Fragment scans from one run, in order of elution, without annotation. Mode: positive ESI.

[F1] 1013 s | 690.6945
mass|relative abundance
350.014|100.00
336.007|63.72
577.227|58.64
563.153|55.57
571.388|39.28
477.123|21.34
232.008|18.41
463.053|16.92
564.257|16.78
249.958|16.09
351.010|15.84
217.904|13.51
354.083|11.68
572.419|8.78
671.596|7.14
643.616|6.45
368.054|6.38
565.167|6.31
578.134|5.91
210.053|5.44
623.553|5.41
351.952|5.11

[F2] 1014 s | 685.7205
mass|relative abundance
668.350|100.00
640.316|91.46
669.402|30.03
196.025|11.59
611.835|7.78
527.120|6.70
641.285|5.73
398.772|5.17
666.542|4.93
309.126|4.88
639.490|4.56
640.936|4.56
473.123|4.53
401.129|4.27
325.053|3.97
663.335|3.83
214.991|3.54
523.277|3.05
666.739|2.84
444.928|2.77
620.460|2.57
650.553|2.56

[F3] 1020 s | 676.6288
mass|relative abundance
563.215|100.00
336.015|91.11
549.181|45.39
350.055|44.17
463.021|35.99
564.188|26.49
350.993|16.47
231.993|12.55
336.998|12.30
217.944|12.09
565.312|10.58
353.910|7.69
632.392|7.34
448.887|7.24
354.122|6.77
235.955|6.54
656.601|5.81
465.081|5.18
464.057|5.01
449.070|4.86
550.179|4.78
338.098|4.74

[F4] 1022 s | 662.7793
mass|relative abundance
549.201|100.00
336.002|77.69
336.977|26.71
449.022|19.73
551.141|13.48
495.088|12.30
217.977|8.40
607.330|7.57
550.154|6.82
450.065|6.71
354.048|6.19
467.185|4.32
550.301|3.71
580.173|3.10
218.814|3.05
615.304|2.80
355.043|2.26
284.225|2.11
451.096|2.10
338.050|2.09
552.238|2.08
236.125|2.02

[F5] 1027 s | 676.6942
mass|relative abundance
563.188|100.00
336.017|79.30
349.998|54.49
549.195|50.59
336.973|30.49
463.072|25.85
564.230|20.32
449.069|18.80
351.063|16.64
232.003|14.56
565.228|9.64
657.360|8.37
218.097|8.36
354.986|7.37
550.256|6.81
354.023|6.50
218.989|6.34
594.224|6.06
566.269|5.89
393.242|4.67
576.291|4.38
551.125|4.22

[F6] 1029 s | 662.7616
mass|relative abundance
549.189|100.00
336.028|96.73
449.085|35.01
551.184|21.17
218.014|19.68
337.009|19.10
354.013|18.24
550.231|15.70
495.129|12.38
450.100|11.96
236.027|7.98
195.938|7.39
607.450|7.29
607.146|5.00
644.384|4.92
466.953|4.32
562.999|3.59
545.085|3.30
646.386|3.28
279.084|3.20
269.147|3.13
578.129|3.00

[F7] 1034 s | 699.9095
mass|relative abundance
654.383|100.00
655.319|40.65
680.667|38.87
682.354|38.72
357.144|24.85
682.595|19.43
681.230|19.10
653.370|18.90
429.132|15.61
664.683|12.55
363.022|11.90
683.303|11.77
412.807|11.47
674.618|10.90
213.889|10.85
670.185|10.63
697.397|10.58
552.553|10.55
528.148|10.24
401.959|9.61
541.147|9.38
308.178|9.12

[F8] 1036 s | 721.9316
mass|relative abundance
397.133|100.00
640.283|78.76
702.754|11.27
398.025|10.91
703.640|9.21
641.362|8.97
553.211|7.28
639.554|6.65
296.097|6.49
642.279|5.74
637.834|4.71
578.338|4.69
411.053|4.57
422.147|4.55
433.116|4.41
445.303|4.36
697.709|4.17
577.499|4.15
214.084|3.96
463.084|3.96
576.273|3.88
641.149|3.62

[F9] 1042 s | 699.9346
mass|relative abundance
682.637|100.00
654.377|56.40
664.530|29.86
429.104|22.30
655.325|19.64
653.869|18.36
430.076|14.72
210.061|13.78
405.303|10.05
196.053|9.67
680.273|9.16
428.337|7.86
681.775|7.59
669.991|7.52
445.097|6.70
599.483|6.49
269.053|5.76
447.080|5.50
543.990|5.23
673.688|5.01
656.397|4.97
663.586|4.84

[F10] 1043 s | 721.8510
mass|relative abundance
640.315|100.00
397.045|55.62
641.304|37.13
579.463|33.64
702.577|26.07
578.469|20.85
398.183|13.38
703.513|12.79
492.991|10.73
658.056|9.20
677.397|8.61
214.053|8.50
458.334|8.29
676.179|7.71
577.428|7.59
676.618|7.17
463.272|6.99
665.148|6.58
642.334|5.89
679.524|5.84
701.639|5.48
637.460|5.12

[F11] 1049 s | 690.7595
mass|relative abundance
563.338|100.00
350.002|86.52
336.055|58.94
564.265|46.07
463.010|32.32
591.433|30.79
588.366|28.27
549.390|24.61
661.898|22.00
231.865|21.63
476.966|19.31
577.189|18.46
643.213|17.59
579.647|17.52
226.866|17.22
682.396|16.46
667.025|16.41
648.084|16.03
550.366|15.71
670.588|15.31
477.128|15.20
578.269|15.20

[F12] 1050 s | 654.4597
mass|relative abundance
427.028|100.00
210.015|98.58
440.963|56.01
314.058|41.21
214.146|35.45
608.460|34.47
399.053|33.11
196.007|32.74
213.912|27.81
634.684|23.29
637.149|22.05
313.084|19.60
414.022|19.43
315.085|18.63
471.209|17.53
197.053|17.25
341.084|17.08
348.865|16.52
617.303|15.78
541.131|14.92
396.960|14.29
227.988|13.57

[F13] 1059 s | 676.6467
mass|relative abundance
563.157|100.00
335.945|83.01
350.077|64.65
463.076|36.16
549.098|35.86
349.824|28.00
565.241|24.05
353.971|20.81
336.868|19.78
449.073|14.40
296.178|14.11
217.956|13.92
564.152|13.44
361.928|12.60
393.991|12.50
232.152|12.02
236.178|11.27
634.367|10.64
306.084|10.62
350.974|10.51
607.835|10.29
249.928|9.14

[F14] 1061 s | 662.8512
mass|relative abundance
549.205|100.00
335.968|61.47
551.146|43.90
495.146|42.14
607.333|39.53
550.098|29.35
336.772|14.65
450.078|9.84
353.998|9.11
449.068|9.10
336.159|8.80
551.252|8.69
496.026|8.25
590.501|8.17
624.679|7.39
647.616|7.35
398.053|7.04
217.928|6.73
431.022|6.46
435.272|6.41
222.928|5.62
643.709|5.39

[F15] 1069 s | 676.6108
mass|relative abundance
563.185|100.00
336.029|92.92
549.203|58.30
350.036|52.49
564.266|39.84
336.861|39.31
448.931|25.00
354.089|20.18
338.088|18.36
465.186|14.53
337.772|13.98
449.251|13.57
661.741|11.66
382.022|10.77
577.397|10.21
564.055|10.16
668.053|10.14
463.242|9.81
324.774|9.10
334.837|8.87
480.990|8.86
464.181|8.08

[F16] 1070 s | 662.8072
mass|relative abundance
335.989|100.00
607.314|89.75
549.122|62.50
551.161|43.63
449.040|39.09
495.232|22.68
217.921|16.87
549.200|10.56
354.005|9.12
337.143|8.60
538.116|6.74
493.897|6.59
235.925|6.05
551.331|5.65
258.804|5.05
450.104|4.93
625.586|4.26
640.807|4.25
349.803|4.10
489.307|3.96
505.240|3.91
451.052|3.65

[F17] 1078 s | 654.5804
mass|relative abundance
210.020|100.00
214.070|68.99
541.287|62.70
441.152|57.47
201.053|52.64
195.962|51.37
554.584|43.33
636.398|37.48
227.966|32.52
196.928|26.59
387.991|24.34
438.709|23.72
570.272|23.46
595.928|21.28
528.147|20.61
412.990|20.53
442.053|19.90
527.174|19.54
185.928|16.04
591.563|15.93
570.746|14.95
626.182|14.53

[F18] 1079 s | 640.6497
mass|relative abundance
195.984|100.00
527.141|65.38
186.049|38.13
214.002|28.44
437.085|27.37
268.053|19.63
613.273|16.22
611.960|15.77
471.053|14.55
185.872|13.90
359.803|13.10
362.340|9.17
612.523|8.57
381.115|8.41
560.022|6.63
181.990|5.54
196.990|4.21
214.989|4.14
513.208|3.77

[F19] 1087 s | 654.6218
mass|relative abundance
210.130|100.00
209.929|89.11
427.048|61.23
652.586|56.79
196.037|48.19
196.229|44.70
541.241|38.75
542.295|36.67
594.959|34.91
527.053|34.77
635.214|34.25
626.429|33.50
385.996|31.93
213.996|26.39
229.115|20.13
227.959|18.69
281.897|17.07
607.772|14.81
635.362|11.98
196.997|11.25
211.049|6.41
576.179|4.71

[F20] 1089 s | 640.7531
mass|relative abundance
196.018|100.00
214.030|60.30
527.189|39.55
528.209|19.45
427.168|17.32
309.943|14.83
409.054|12.65
308.022|12.37
197.041|11.77
594.116|11.66
622.086|8.58
617.647|8.42
187.036|8.33
398.772|6.30
477.709|3.72
369.897|3.43
415.958|3.32
552.084|2.67
533.954|2.28

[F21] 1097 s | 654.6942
mass|relative abundance
213.992|100.00
210.042|88.43
196.897|52.05
427.986|44.26
541.335|40.21
195.911|37.92
440.990|27.17
555.366|27.05
413.990|26.56
618.085|25.63
626.201|21.69
494.429|17.96
345.897|17.09
196.139|16.99
493.397|12.34
337.991|11.98
427.053|11.04
527.271|7.63
199.958|6.37
514.799|5.22
314.110|4.52
607.717|2.03

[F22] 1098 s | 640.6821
mass|relative abundance
196.045|100.00
527.266|47.66
613.402|36.55
214.116|34.03
186.079|27.34
606.835|21.22
593.991|17.09
420.173|14.22
539.866|13.60
197.084|10.07
307.896|9.94
579.959|9.42
612.239|7.98
570.615|7.95
339.079|5.03
428.073|2.25

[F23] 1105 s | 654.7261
mass|relative abundance
214.062|100.00
209.940|98.68
441.069|93.75
527.106|88.62
228.010|64.26
522.053|61.57
211.244|60.99
572.366|56.59
211.022|35.47
626.323|29.74
196.065|27.42
541.272|23.52
428.084|22.78
572.899|21.40
228.928|21.14
636.177|18.57
244.053|17.88
504.116|16.55
570.833|9.26
426.896|8.87
635.396|7.64
591.017|5.88

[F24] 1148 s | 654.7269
mass|relative abundance
195.998|100.00
210.094|98.14
228.001|71.53
541.206|67.82
527.041|52.88
427.034|47.17
542.084|37.50
428.334|35.77
440.991|35.18
513.272|29.91
313.959|29.39
213.834|28.98
214.055|27.64
528.115|25.51
197.053|19.30
214.897|18.30
526.116|13.99
542.409|5.62
210.957|2.62

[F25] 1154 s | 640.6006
mass|relative abundance
196.022|100.00
398.063|53.96
214.016|35.72
527.016|33.72
428.272|17.80
426.964|13.59
612.147|11.85
527.142|8.86
619.927|6.17
528.239|5.59
215.057|3.35
585.336|2.36

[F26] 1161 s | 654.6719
mass|relative abundance
412.928|100.00
440.933|89.89
182.053|67.24
214.053|47.14
430.710|43.68
442.026|40.55
428.116|38.11
526.021|31.03
542.242|27.49
527.334|19.29
195.991|17.20
210.114|13.20
627.331|7.51
541.113|4.57

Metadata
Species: Fungi
Mass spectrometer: amaZon X
Preparation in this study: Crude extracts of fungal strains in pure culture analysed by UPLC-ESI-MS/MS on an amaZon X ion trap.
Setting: root endosphere isolate
Material: crude extract of pure fungal culture
Method: UPLC-ESI-MS/MS, amaZon X
Title: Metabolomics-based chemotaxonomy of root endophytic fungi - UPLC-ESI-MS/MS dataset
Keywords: Endophytes, Fungi
Repository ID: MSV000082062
